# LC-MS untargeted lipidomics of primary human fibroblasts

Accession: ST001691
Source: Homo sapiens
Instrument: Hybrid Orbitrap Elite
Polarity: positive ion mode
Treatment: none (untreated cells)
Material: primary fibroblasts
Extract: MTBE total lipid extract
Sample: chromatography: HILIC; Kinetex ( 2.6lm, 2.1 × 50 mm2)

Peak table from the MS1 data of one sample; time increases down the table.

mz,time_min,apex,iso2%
376.306,0.05,4.7e3,-
588.410,0.07,4.6e3,-
296.258,0.09,5.4e3,-
471.350,0.09,4.6e3,-
546.363,0.09,4.1e3,-
226.180,0.10,5.3e3,-
862.786,0.10,5.3e3,-
277.216,0.10,4.2e3,-
1020.990,0.10,3.8e3,-
425.363,0.11,5.2e3,-
512.358,0.13,6.3e3,-
686.200,0.13,5.6e3,-
751.562,0.13,5.1e3,-
445.335,0.13,4.2e3,-
283.098,0.14,1.5e4,-
231.067,0.14,1.3e4,-
399.068,0.14,7.2e3,-
528.353,0.14,6.3e3,-
285.096,0.14,5.3e3,-
432.295,0.14,4.6e3,-
259.190,0.14,4.3e3,-
363.293,0.16,1.2e4,-
287.084,0.16,1.0e4,-
248.237,0.16,7.7e3,-
429.340,0.16,7.1e3,-
296.207,0.16,6.1e3,-
277.143,0.16,5.9e3,-
628.442,0.16,5.3e3,-
472.436,0.16,5.0e3,-
381.264,0.16,4.9e3,-
240.181,0.16,4.8e3,-
450.321,0.16,4.2e3,-
234.149,0.16,3.5e3,-
223.169,0.17,6.9e3,-
710.519,0.17,6.0e3,-
433.331,0.17,6.0e3,-
592.457,0.17,5.4e3,-
902.817,0.17,5.1e3,-
640.442,0.17,4.9e3,-
319.266,0.17,4.5e3,-
285.242,0.17,4.3e3,-
444.244,0.17,3.6e3,-
372.274,0.18,7.0e3,-
280.264,0.18,5.6e3,-
484.384,0.18,5.5e3,-
614.426,0.18,5.5e3,-
273.168,0.18,5.5e3,-
851.789,0.18,4.6e3,-
584.379,0.18,3.6e3,-
373.322,0.18,3.2e3,-
864.802,0.20,7.1e3,-
281.211,0.20,6.2e3,-
427.305,0.20,6.1e3,-
446.347,0.20,5.8e3,-
225.196,0.20,5.5e3,-
412.342,0.20,5.2e3,-
346.032,0.20,4.9e3,-
598.431,0.21,1.1e4,-
768.708,0.21,5.6e3,-
458.420,0.21,4.8e3,-
513.836,0.21,3.7e3,-
228.232,0.22,5.7e3,-
346.259,0.22,4.9e3,-
558.436,0.22,3.9e3,-
359.299,0.22,3.7e3,-
442.389,0.24,7.1e3,-
637.596,0.24,5.4e3,-
574.395,0.24,5.3e3,-
439.305,0.24,4.9e3,-
387.330,0.24,4.4e3,-
270.279,0.27,6.9e3,-
560.379,0.27,5.5e3,-
642.421,0.27,4.5e3,-
400.218,0.27,4.3e3,-
296.258,0.28,5.5e3,-
792.605,0.28,4.8e3,-
363.292,0.29,1.4e4,-
535.838,0.29,7.3e3,-
723.530,0.29,7.3e3,-
908.257,0.29,6.3e3,-
363.253,0.31,1.0e4,-
876.802,0.31,6.5e3,-
346.032,0.31,5.9e3,-
572.379,0.31,5.7e3,-
626.427,0.31,5.7e3,-
432.332,0.31,5.5e3,-
301.141,0.31,5.2e3,-
391.278,0.31,4.7e3,-
626.463,0.31,4.5e3,-
356.279,0.31,4.0e3,-
340.212,0.31,3.8e3,-
586.431,0.32,7.6e3,-
289.274,0.32,6.5e3,-
834.755,0.32,6.1e3,-
540.447,0.32,5.2e3,-
287.077,0.32,5.0e3,-
393.291,0.33,7.9e3,-
614.426,0.33,6.5e3,-
457.371,0.33,6.2e3,-
544.421,0.33,5.9e3,-
248.237,0.33,5.7e3,-
751.562,0.33,5.3e3,-
425.364,0.33,4.8e3,-
432.295,0.33,4.5e3,-
526.838,0.35,7.2e3,-
389.345,0.35,5.9e3,-
365.269,0.35,4.7e3,-
395.279,0.35,4.5e3,-
373.321,0.35,3.4e3,-
572.415,0.36,7.9e3,-
415.325,0.36,6.1e3,-
478.352,0.36,4.9e3,-
556.442,0.38,7.8e3,-
834.238,0.38,6.6e3,-
570.457,0.38,6.2e3,-
388.269,0.38,6.2e3,-
253.216,0.38,6.1e3,-
367.248,0.38,6.0e3,-
388.394,0.38,5.3e3,-
640.615,0.38,5.2e3,-
502.410,0.38,4.6e3,-
445.408,0.38,4.4e3,-
233.071,0.38,4.4e3,-
490.337,0.38,3.5e3,-
413.290,0.39,6.8e3,-
458.311,0.39,6.4e3,-
398.363,0.39,4.6e3,-
292.285,0.39,4.1e3,-
309.227,0.40,1.5e4,-
723.513,0.40,6.1e3,-
204.123,0.40,5.5e3,-
301.220,0.40,4.6e3,-
554.441,0.42,6.7e3,-
360.113,0.42,5.1e3,-
296.207,0.42,4.8e3,-
300.202,0.42,4.5e3,-
862.786,0.42,4.5e3,-
538.538,0.43,8.8e3,-
297.243,0.43,6.6e3,-
528.353,0.43,6.1e3,-
474.306,0.43,5.1e3,-
806.724,0.44,6.2e3,-
822.755,0.44,5.8e3,-
610.431,0.44,5.0e3,-
402.358,0.44,4.6e3,-
592.457,0.44,4.5e3,-
474.379,0.44,4.2e3,-
495.814,0.46,1.0e4,-
276.269,0.46,6.9e3,-
255.196,0.46,6.1e3,-
219.174,0.46,5.4e3,-
336.326,0.46,4.7e3,-
377.232,0.46,4.1e3,-
415.361,0.46,4.0e3,-
668.646,0.46,4.0e3,-
369.263,0.46,3.8e3,-
331.169,0.46,3.6e3,-
450.321,0.47,7.2e3,-
640.442,0.47,7.1e3,-
349.201,0.47,6.3e3,-
433.331,0.47,6.1e3,-
337.212,0.47,5.2e3,-
526.431,0.47,5.0e3,-
598.395,0.47,4.5e3,-
289.274,0.49,7.4e3,-
372.275,0.49,6.9e3,-
834.755,0.49,6.0e3,-
251.201,0.49,6.0e3,-
273.168,0.49,5.8e3,-
584.452,0.49,5.7e3,-
369.300,0.49,5.5e3,-
628.442,0.49,5.2e3,-
980.279,0.49,4.6e3,-
507.423,0.49,4.1e3,-
363.293,0.50,9.3e3,-
558.400,0.50,7.3e3,-
472.436,0.50,6.2e3,-
448.350,0.50,5.0e3,-
339.160,0.50,5.0e3,-
469.363,0.50,4.9e3,-
237.170,0.50,4.8e3,-
501.397,0.50,3.3e3,-
336.311,0.51,8.7e3,-
295.227,0.51,8.3e3,-
226.180,0.51,6.6e3,-
626.463,0.51,6.2e3,-
314.269,0.51,5.6e3,-
723.531,0.51,5.6e3,-
233.071,0.51,5.4e3,-
228.196,0.51,5.2e3,-
335.279,0.51,4.9e3,-
309.242,0.53,6.5e3,-
332.006,0.53,5.5e3,-
484.384,0.53,5.2e3,-
277.143,0.53,5.1e3,-
780.708,0.53,4.6e3,-
206.243,0.54,1.2e4,-
383.279,0.54,6.5e3,-
521.772,0.54,6.0e3,-
678.254,0.54,5.2e3,-
596.452,0.54,4.9e3,-
837.774,0.54,4.6e3,-
279.232,0.55,6.9e3,-
637.596,0.55,6.8e3,-
981.278,0.55,6.6e3,-
363.172,0.55,5.9e3,-
547.400,0.55,5.7e3,-
364.342,0.55,5.2e3,-
512.358,0.55,5.2e3,-
446.311,0.55,4.8e3,-
249.185,0.55,3.8e3,-
387.058,0.55,3.5e3,-
710.519,0.57,6.9e3,-
343.248,0.57,5.6e3,-
346.032,0.57,4.4e3,-
217.107,0.58,1.7e4,-
396.314,0.58,1.3e4,-
328.011,0.58,1.2e4,-
512.822,0.58,1.0e4,-
327.253,0.58,7.9e3,-
357.264,0.58,7.5e3,-
248.237,0.58,6.6e3,-
277.143,0.58,6.5e3,-
252.997,0.58,6.5e3,-
474.342,0.58,6.3e3,-
207.159,0.58,6.1e3,-
385.295,0.58,5.9e3,-
501.361,0.58,5.2e3,-
535.838,0.59,8.3e3,-
495.815,0.59,8.0e3,-
542.441,0.59,6.3e3,-
425.363,0.59,5.4e3,-
319.284,0.59,4.8e3,-
385.258,0.59,4.0e3,-
282.279,0.61,1.1e4,-
387.330,0.61,6.1e3,-
490.337,0.61,4.6e3,-
513.836,0.61,4.2e3,-
271.227,0.62,8.1e3,-
582.436,0.62,6.8e3,-
493.408,0.62,6.5e3,-
371.279,0.62,5.5e3,-
433.331,0.62,5.2e3,-
297.242,0.62,4.8e3,-
321.242,0.62,4.8e3,-
287.085,0.62,4.4e3,-
370.295,0.62,3.8e3,-
231.067,0.64,1.2e4,-
751.562,0.64,6.8e3,-
498.415,0.64,6.5e3,-
782.724,0.64,6.2e3,-
656.437,0.64,5.7e3,-
238.217,0.64,5.1e3,-
273.167,0.64,5.1e3,-
568.384,0.64,4.4e3,-
444.405,0.65,1.1e4,-
613.555,0.65,3.9e3,-
866.817,0.68,1.3e4,-
619.528,0.69,1.9e4,-
1146.328,0.69,1.9e4,-
862.787,0.69,1.8e4,-
836.771,0.69,1.5e4,-
838.787,0.69,9.9e3,-
591.496,0.70,1.4e4,-
1611.791,0.75,1.7e4,-
269.139,0.75,1.2e4,-
1028.647,0.76,2.0e4,-
1214.623,0.76,1.7e4,-
291.217,0.76,1.7e4,-
1167.649,0.76,1.3e4,-
659.287,0.76,1.1e4,-
277.180,0.76,1.1e4,-
456.368,0.76,1.1e4,-
840.706,0.76,1.0e4,-
884.732,0.77,1.2e4,-
374.290,0.77,7.6e3,-
586.410,0.79,1.8e4,-
277.144,0.79,1.7e4,-
313.120,0.79,1.6e4,-
912.764,0.79,1.1e4,-
486.342,0.79,9.5e3,-
430.316,0.79,9.3e3,-
395.243,0.80,8.8e3,-
309.206,0.80,7.8e3,-
798.552,0.81,1.7e4,-
311.222,0.81,1.3e4,-
253.180,0.81,1.1e4,-
299.258,0.83,1.8e4,-
780.541,0.83,1.7e4,-
364.282,0.83,1.6e4,-
237.185,0.83,1.4e4,-
303.232,0.83,1.2e4,-
333.300,0.83,1.2e4,-
227.164,0.83,1.2e4,-
610.504,0.83,1.1e4,-
319.284,0.83,8.2e3,-
361.270,0.84,1.8e4,-
244.155,0.84,1.8e4,-
240.232,0.84,1.6e4,-
682.444,0.84,1.5e4,-
273.258,0.84,1.4e4,-
579.546,0.84,1.2e4,-
340.248,0.84,9.5e3,-
211.169,0.84,9.0e3,-
334.214,0.86,1.8e4,-
633.520,0.86,1.7e4,-
284.258,0.86,1.5e4,-
229.143,0.86,1.2e4,-
207.174,0.86,1.1e4,-
308.280,0.86,1.1e4,-
282.243,0.86,1.1e4,-
227.128,0.86,9.6e3,-
367.332,0.86,7.7e3,-
308.302,0.86,7.2e3,-
247.206,0.87,2.0e4,-
635.536,0.87,1.9e4,-
296.274,0.87,1.8e4,-
296.278,0.87,1.6e4,-
427.413,0.87,1.5e4,-
236.201,0.87,1.4e4,-
211.133,0.87,1.4e4,-
294.235,0.87,1.2e4,-
617.523,0.88,1.9e4,-
305.248,0.88,1.6e4,-
323.258,0.88,1.5e4,-
322.201,0.88,1.5e4,-
278.244,0.88,1.3e4,-
221.190,0.88,1.2e4,-
345.275,0.88,1.1e4,-
567.509,0.88,1.1e4,-
249.185,0.88,1.0e4,-
205.159,0.88,9.7e3,-
298.238,0.88,9.6e3,-
219.211,0.88,9.4e3,-
262.253,0.88,9.3e3,-
605.562,0.88,7.6e3,-
217.195,0.88,7.6e3,-
223.169,0.90,1.7e4,-
209.154,0.90,1.3e4,-
398.338,0.90,6.1e3,-
265.216,0.91,1.4e4,-
249.222,0.91,1.4e4,-
645.481,0.91,1.2e4,-
310.243,0.91,6.9e3,-
457.840,0.92,1.9e4,-
631.502,0.92,1.8e4,-
280.277,0.92,1.6e4,-
629.486,0.92,1.4e4,-
235.169,0.92,1.3e4,-
280.282,0.92,1.3e4,-
348.215,0.92,1.2e4,-
399.394,0.92,1.2e4,-
397.379,0.92,1.2e4,-
236.165,0.92,1.0e4,-
266.248,0.92,9.2e3,-
329.280,0.92,9.1e3,-
663.491,0.92,5.3e3,-
383.327,0.94,1.8e4,-
559.519,0.94,1.5e4,-
365.226,0.94,1.0e4,-
358.306,0.94,9.6e3,-
479.421,0.94,6.6e3,-
312.217,0.94,6.3e3,-
222.185,0.94,6.3e3,-
292.230,0.95,1.4e4,-
284.222,0.95,1.2e4,-
250.180,0.95,1.2e4,-
264.196,0.95,1.1e4,-
273.185,0.97,1.8e4,-
388.362,0.97,1.6e4,-
294.247,0.97,1.3e4,-
353.280,0.97,1.3e4,-
422.348,0.97,1.1e4,-
372.274,0.97,1.0e4,-
369.311,0.97,9.9e3,-
424.363,0.97,7.8e3,-
267.196,0.97,7.8e3,-
266.175,0.97,6.2e3,-
632.505,0.97,6.2e3,-
489.319,0.97,5.8e3,-
206.243,0.98,1.3e4,-
312.259,0.98,1.2e4,-
655.562,0.98,1.1e4,-
356.291,0.98,1.1e4,-
358.223,0.98,6.1e3,-
461.758,0.98,5.9e3,-
312.249,0.99,1.8e4,-
350.246,0.99,1.4e4,-
384.286,0.99,1.3e4,-
397.342,0.99,1.3e4,-
402.377,0.99,1.2e4,-
335.239,0.99,1.1e4,-
266.196,0.99,1.0e4,-
251.000,0.99,7.4e3,-
387.285,1.01,1.7e4,-
355.212,1.01,1.3e4,-
482.384,1.01,1.1e4,-
288.196,1.01,1.1e4,-
225.149,1.01,1.0e4,-
400.281,1.01,9.9e3,-
